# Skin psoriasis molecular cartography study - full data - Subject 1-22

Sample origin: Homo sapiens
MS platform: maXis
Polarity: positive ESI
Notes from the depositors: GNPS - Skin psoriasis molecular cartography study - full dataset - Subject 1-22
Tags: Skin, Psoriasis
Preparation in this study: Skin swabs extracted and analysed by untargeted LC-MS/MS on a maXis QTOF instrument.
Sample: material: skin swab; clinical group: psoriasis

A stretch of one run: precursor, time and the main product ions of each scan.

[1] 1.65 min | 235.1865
peak 76.911 / 113
peak 86.096 / 1000
peak 105.067 / 437
peak 125.030 / 294
peak 136.008 / 344
peak 195.065 / 300
peak 207.045 / 288
peak 217.096 / 131
peak 220.049 / 331

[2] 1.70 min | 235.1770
peak 86.096 / 1000
peak 125.017 / 268
peak 191.167 / 216
peak 217.110 / 144
peak 217.959 / 256

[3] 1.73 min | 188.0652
peak 102.964 / 788
peak 115.052 / 479
peak 119.978 / 1000
peak 120.976 / 788
peak 125.102 / 704
peak 146.060 / 845
peak 177.016 / 648
peak 181.951 / 211

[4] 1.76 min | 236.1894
peak 86.098 / 1000
peak 171.001 / 232
peak 210.994 / 173
peak 219.132 / 162

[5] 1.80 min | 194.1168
peak 146.993 / 52
peak 149.033 / 77
peak 151.932 / 113
peak 154.941 / 93
peak 163.039 / 108
peak 171.046 / 81
peak 190.989 / 58
peak 194.115 / 1000

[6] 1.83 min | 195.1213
peak 177.053 / 1000
peak 190.960 / 857

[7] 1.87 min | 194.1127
peak 135.046 / 103
peak 170.954 / 94
peak 194.116 / 1000

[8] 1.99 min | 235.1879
peak 86.095 / 1000
peak 87.095 / 380
peak 173.080 / 200
peak 191.089 / 169
peak 193.004 / 185
peak 225.038 / 267

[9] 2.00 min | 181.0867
peak 97.971 / 109
peak 113.960 / 508
peak 131.974 / 171
peak 133.027 / 190
peak 149.991 / 256
peak 159.969 / 442
peak 165.088 / 419
peak 177.975 / 198
peak 181.083 / 1000

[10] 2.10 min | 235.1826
peak 86.098 / 184
peak 87.093 / 13
peak 195.994 / 33
peak 216.972 / 8
peak 217.095 / 24
peak 231.937 / 20
peak 235.180 / 1000

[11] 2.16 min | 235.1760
peak 86.099 / 1000
peak 123.124 / 486
peak 147.002 / 309
peak 173.120 / 260
peak 219.063 / 276

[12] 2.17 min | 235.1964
peak 86.098 / 1000
peak 125.030 / 648
peak 173.085 / 592
peak 219.068 / 426
